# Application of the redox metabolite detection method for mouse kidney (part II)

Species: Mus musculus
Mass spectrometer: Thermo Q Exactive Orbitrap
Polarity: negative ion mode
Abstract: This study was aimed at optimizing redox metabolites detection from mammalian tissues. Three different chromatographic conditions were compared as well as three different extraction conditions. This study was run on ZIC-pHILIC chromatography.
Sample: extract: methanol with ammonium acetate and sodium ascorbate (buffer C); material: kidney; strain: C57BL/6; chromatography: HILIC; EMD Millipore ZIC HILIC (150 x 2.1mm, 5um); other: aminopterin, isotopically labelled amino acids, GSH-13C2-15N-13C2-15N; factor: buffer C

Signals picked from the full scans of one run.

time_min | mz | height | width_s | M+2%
10.63 | 414.847 | 2.5e5 | 10 | -
10.63 | 152.927 | 2.4e5 | 22 | -
10.63 | 136.962 | 2.1e5 | 13 | -
10.63 | 390.901 | 2.1e5 | 10 | -
10.63 | 158.925 | 1.9e5 | 15 | -
10.63 | 238.992 | 1.8e5 | 10 | -
10.63 | 198.017 | 1.7e5 | 11 | -
10.63 | 198.918 | 1.7e5 | 15 | -
10.63 | 131.035 | 1.7e5 | 28 | -
10.63 | 270.986 | 1.5e5 | 6 | -
10.63 | 314.993 | 1.4e5 | 12 | -
10.63 | 180.952 | 1.4e5 | 19 | -
10.63 | 298.024 | 1.1e5 | 19 | -
10.63 | 507.065 | 1.1e5 | 16 | -
10.63 | 694.924 | 1.1e5 | 14 | -
10.63 | 303.095 | 1.0e5 | 12 | -
10.63 | 449.028 | 1.0e5 | 5 | -
10.63 | 770.921 | 9.3e4 | 9 | -
10.63 | 274.025 | 9.3e4 | 10 | -
10.63 | 238.977 | 9.1e4 | 10 | -
10.63 | 553.902 | 9.1e4 | 15 | -
10.63 | 244.094 | 8.1e4 | 13 | -
10.63 | 457.888 | 8.1e4 | 13 | -
10.63 | 398.887 | 7.1e4 | 6 | -
10.65 | 334.880 | 3.8e5 | 13 | -
10.67 | 412.883 | 7.1e5 | 13 | -
10.67 | 216.929 | 7.0e5 | 19 | -
10.67 | 254.913 | 5.7e5 | 13 | -
10.67 | 261.038 | 3.8e5 | 12 | -
10.67 | 333.121 | 3.7e5 | 14 | -
10.67 | 168.007 | 3.3e5 | 13 | -
10.67 | 424.056 | 2.9e5 | 14 | -
10.67 | 210.017 | 2.0e5 | 13 | -
10.67 | 168.991 | 1.7e5 | 13 | -
10.67 | 133.021 | 1.5e5 | 13 | -
10.67 | 351.050 | 1.4e5 | 15 | -
10.67 | 280.013 | 1.4e5 | 13 | -
10.67 | 434.865 | 1.4e5 | 6 | -
10.67 | 431.098 | 1.3e5 | 8 | -
10.67 | 144.111 | 9.6e4 | 43 | -
